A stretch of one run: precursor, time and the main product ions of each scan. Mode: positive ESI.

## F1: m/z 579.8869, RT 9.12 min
> 25 %: 368.3509 203.1230 577.3394 438.9057 164.9276 89.0626 173.1119 369.3529 382.3066 560.4506 439.1432 559.3556 235.1584 469.2446 245.9802 364.8408 242.2933 328.3198 298.1679 370.3750 325.1636 216.9157

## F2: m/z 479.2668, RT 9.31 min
> 25 %: 479.2679
5–25 %: 263.2466 131.0860 354.0658 140.1433 239.1290 435.2819 173.9867 252.0503 435.3192 475.3753 353.1873 470.9215 82.9467 133.0828 327.9155 476.4422 326.1468 237.1718 415.1153 312.2324 477.3017

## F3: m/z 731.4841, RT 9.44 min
> 25 %: 686.4423 687.4436
5–25 %: 688.4513 685.4334 728.4955 728.9955 195.0015 729.4966 685.4738 135.0994 589.5272 591.5259 373.9420 686.0710 538.4825 555.4222 592.5231 710.1367 176.0803 117.0897 462.8978 552.4886

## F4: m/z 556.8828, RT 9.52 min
> 25 %: 416.3359 452.3603 297.9729 183.2048 203.1299 184.8850 118.0879 132.0964 322.2279 327.1928 342.7825 540.4255 107.9691 384.3079 457.2654 132.9958 255.1658 297.2904 313.2700 139.0772 350.8083 157.1210

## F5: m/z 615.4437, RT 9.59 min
> 25 %: 615.4431
5–25 %: 242.2841 111.1168 87.0425 175.1285 217.1032 188.0989 375.2229 219.1378 232.1592 538.1855 599.5160 374.1378 559.5146 102.1280 149.0660 320.9297 612.3962 337.0862 162.9017 177.1157 386.7820

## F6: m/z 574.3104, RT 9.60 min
> 25 %: 537.3109
5–25 %: 572.4183 347.1422 571.4195 132.1030 123.0401 403.2006 543.2982 399.2390 537.3905 215.0490 189.1719 405.2073 116.0229 372.1716 461.2436 149.1316 531.2947 155.1089 300.0417 543.2629 406.1883

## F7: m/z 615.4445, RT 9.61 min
> 25 %: 615.4412
5–25 %: 613.4011 149.0539 221.1495 188.0717 589.4008 565.3277 258.1464 87.0425 611.8875 290.0103 245.0365 389.1588 512.9487 184.8876 515.2953 613.5341 153.0903 247.1103 523.6520 215.1307 155.1015

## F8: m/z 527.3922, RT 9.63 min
> 25 %: 527.3886
5–25 %: 283.2655 126.9740 261.1187 109.1038 384.0226 121.1007 158.1365 105.0699 110.1090 329.2414 253.8872 117.0014 257.2686 262.1831 525.2314 184.8954 190.9422 276.2531 468.1987 284.2366 403.2118

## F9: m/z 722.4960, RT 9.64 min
> 25 %: 685.4340
5–25 %: 686.4388 551.3269 607.3879 663.4521 608.3923 664.4525
≤ 5 %: 495.2647 552.3268 496.2710

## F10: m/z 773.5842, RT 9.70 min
> 25 %: 773.5847
5–25 %: 219.1725 662.3835 363.1682 257.1411 383.2440 184.0773 378.2440 329.1621 371.1827 733.5447 76.0863 133.0804 110.0569 494.3323 556.3544 108.0763 184.8873 255.7118 476.1773 488.2780 496.8814

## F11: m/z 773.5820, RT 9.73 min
> 25 %: 773.5845
5–25 %: 771.4706 305.1873 219.1765 154.0929 220.1749 147.0800 503.4523 148.0798 715.1615 115.0752 219.2055 132.1030 605.3905 497.3334 508.2767 535.3666 635.2089 194.9989 163.1123 514.9855
≤ 5 %: 347.2793

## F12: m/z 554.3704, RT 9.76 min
> 25 %: 551.3280 552.3288
5–25 %: 551.6316 552.3916 551.3851 176.0759 166.0887 525.3548 134.0247 175.1398 256.1731 273.2318 157.1233 211.1200 355.2131 367.8012 101.0261 375.1576 467.0341 366.2511 517.3890 551.0501

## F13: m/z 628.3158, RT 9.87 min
> 25 %: 497.2802 498.2803
5–25 %: 441.2175 352.2840 302.1841 389.2845 625.5193 97.0734 496.3370 132.0426 351.3017 162.0428 495.2906 628.3080 160.0398 284.8177 86.0937 128.0674 219.1792 481.1969 369.3126 265.1855

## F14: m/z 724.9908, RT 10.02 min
> 25 %: 685.4309 686.4340 200.1229
5–25 %: 258.1689 233.1706 203.1289 261.1680 132.0985 229.1427 258.1050 117.0921 423.2720 409.2794 316.1862 531.8542 551.4918 609.3203 686.9720 296.1874 594.5978 706.4543 247.2042

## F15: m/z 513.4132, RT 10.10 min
> 25 %: 513.4102
5–25 %: 458.2937 135.0060 283.2596 132.1054 109.1039 448.4196 402.2399 83.0826 324.3294 457.2856 228.1754 184.9795 217.9596 190.9068 256.2682 148.0727 199.1264 511.4434 205.1548 233.1085 271.1919

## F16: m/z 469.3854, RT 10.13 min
> 25 %: 469.3850
5–25 %: 466.5134 180.9595 466.3570 247.1292 193.0442 137.1311 177.1635 467.3309 331.2070 411.1639 123.1152 231.2910 295.1586 149.0589 229.1525 353.3408 467.4383 414.2372 459.9258 160.9137 467.2059

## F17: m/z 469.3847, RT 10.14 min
> 25 %: 469.3862
5–25 %: 467.5350 142.1236 461.2014 408.3510 289.1985 311.2968 312.1062 267.0567 311.0850 318.8040 323.1955 355.0723 358.2382 99.1111 254.2497 310.8116 466.5213 466.3699 154.0808 425.3235 428.7003

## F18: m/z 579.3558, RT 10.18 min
> 25 %: 579.3581
5–25 %: 577.3625 451.1723 538.3240 178.9061 326.3048 123.1151 341.0800 119.0900 124.1097 417.2688 536.3377 223.0901 373.2041 574.7680 165.1652 235.1447 352.8026 367.2790 185.8835 284.2837 363.1722

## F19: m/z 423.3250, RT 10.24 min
> 25 %: 423.3257
5–25 %: 407.2975 408.2991 174.1758 135.1179 125.1018 160.0927 301.7836 360.0086 421.2338 223.2091
≤ 5 %: 113.1356 202.1224 247.8517 292.2866 288.6816 117.0919 261.1320 242.0029 350.1122 404.3799 324.2113

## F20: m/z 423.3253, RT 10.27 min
> 25 %: 423.3221
5–25 %: 408.2998 105.0720 195.1239 414.1237 162.0479 192.8508 257.1031 292.1470 303.3013 407.2922 191.0248 309.1769 281.0585 421.2008 417.1105 149.0200 193.1325 91.0548 193.1573 81.0691 283.1620

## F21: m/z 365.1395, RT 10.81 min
> 25 %: 184.1692 183.1933 197.0061 144.1395 308.2939 177.0342 263.0795 349.3098 184.8960 123.0802 93.0520 304.0884 264.2739 363.1655 229.0626 90.9773

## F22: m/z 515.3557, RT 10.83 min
> 25 %: 515.3555
5–25 %: 176.0704 182.8960 165.1633 235.1656 134.9982 499.5149 279.2929 375.1398 469.3113 256.2660 264.9793 243.9403 283.2632 338.3371 415.3114 445.1100 455.3514 475.3989 163.0014 184.8994 313.1934

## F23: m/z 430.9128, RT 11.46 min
> 25 %: 429.2850 429.3575 226.9515 158.9625 167.1252 346.9718 90.9751 349.3086 429.2388 167.0430 207.0467 292.8437 429.4037 428.7367 162.0452 296.9779 211.1544 255.1144 319.2189 245.0644 428.2928 371.1567

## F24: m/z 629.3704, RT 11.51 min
> 25 %: 629.3683
5–25 %: 144.0767 134.0276 457.3230 96.9243 612.4629 176.0667 177.0730 234.1743 373.2683 351.1867 320.7865 275.8958 447.2863 598.1670 216.9211 424.8426 573.2614 500.0492 520.8521 232.8953 627.3898

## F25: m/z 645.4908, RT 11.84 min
> 25 %: 608.4147
5–25 %: 205.1054 609.4151 642.4214 272.9644 474.9529 199.1001 261.9214 175.0350 226.9502 428.1241 119.0960 192.0336 176.0636 624.4304 642.9153 509.6157 626.4398 539.4707
≤ 5 %: 585.5532 606.0389 440.9638

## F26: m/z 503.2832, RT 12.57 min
> 25 %: 503.2834
5–25 %: 457.2696 176.0667 500.4951 198.0901 298.0240 168.0728 501.3312 210.9529 175.0401 162.0495 300.2662 322.9708 391.8584 483.4373 193.1273 296.9855 139.1499 458.2799 142.9415 355.9356 73.0958

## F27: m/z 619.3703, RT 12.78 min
> 25 %: 619.3652 573.3560
5–25 %: 617.4522 296.8726 327.1607 107.9692 108.9650 254.1319 283.9559 586.5099 385.9428 115.9398 505.9547 617.3951 132.1011 594.4127 537.3890 186.9044 346.2364 220.0398 578.3541 216.9205

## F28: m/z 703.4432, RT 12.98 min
> 25 %: 701.4006 663.4512 607.3923 551.3292 495.2666 685.4233
5–25 %: 233.1906 608.4030 117.0984 106.0627 701.6653 200.9681 686.4237 200.1770 226.9539 341.1987 242.2813 496.3019 359.2509 430.9314 636.4080 516.8151

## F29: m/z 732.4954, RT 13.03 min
> 25 %: 687.4387 688.4379
5–25 %: 689.4501 686.4446 607.3928 551.3363 479.0652 688.9093 495.2641 591.4933 611.0959
≤ 5 %: 133.0939 394.2527 680.7159 603.0328 608.4598 597.7245 584.7943 650.9152 451.7920 679.6323 377.0339

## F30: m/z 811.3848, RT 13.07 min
> 25 %: 685.4315 686.4429 147.1478
5–25 %: 255.1595 149.0858 146.1512 291.2172 124.0856 200.1181 203.1293 292.2325 691.4088 152.0852 151.0896 146.1007 150.1254 685.3638 149.1038 664.4587 129.0616 585.3693 134.0663

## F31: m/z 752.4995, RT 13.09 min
> 25 %: 685.4296 607.3859 686.4380 665.4554
5–25 %: 551.3311 663.4451 615.5740 88.1109 552.3301 625.4282 496.2594 86.0990 608.4022 683.0914 495.2591 688.4747 687.4351 340.9522 497.2656 686.5073 439.2192 749.5482

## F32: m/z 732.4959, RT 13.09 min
> 25 %: 687.4399 688.4432
5–25 %: 689.4556 686.4427 398.1641 142.9391 314.2701 225.2155 402.2523 663.4453 690.4482
≤ 5 %: 244.1665 676.3077 352.2621 558.0356 671.2864 394.3691 371.2296 463.8269 689.2361 706.4314 496.2712

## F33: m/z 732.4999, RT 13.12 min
> 25 %: 687.4449 688.4442
5–25 %: 686.4390 689.4495 551.3223 226.9503 663.4596 607.3883 395.2337
≤ 5 %: 157.1259 142.1249 705.4427 698.4462 158.9653 525.7243 684.0263 244.0606 688.5638 702.8663

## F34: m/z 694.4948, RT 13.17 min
> 25 %: 551.3291 663.4523 607.3926 495.2625 608.3956 226.9492 664.4524 362.1882 552.3317 496.2718 691.4567 158.9654 216.9206
5–25 %: 609.3983 87.0482 610.3971 665.4526 200.9497 233.0752 362.8430 354.8971 550.4908

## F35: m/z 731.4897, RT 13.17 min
> 25 %: 686.4391 687.4417 688.4440
5–25 %: 685.4384
≤ 5 %: 689.4491 226.9518

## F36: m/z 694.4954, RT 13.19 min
> 25 %: 551.3265 552.3342 663.4550 607.3901 495.2668 664.4631 496.2698 226.9512
5–25 %: 608.3947 200.9489 227.9566 551.4979 552.5281 352.8910 497.2763 216.9208 123.1198 439.1985 202.1169 607.4622 379.9286 663.5931

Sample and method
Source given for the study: Homo sapiens
Mass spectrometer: maXis
Preparation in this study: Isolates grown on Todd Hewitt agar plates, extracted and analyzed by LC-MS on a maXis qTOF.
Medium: Todd Hewitt agar
Material: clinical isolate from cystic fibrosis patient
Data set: CF Strains Todd Hewitt Agar
Accession: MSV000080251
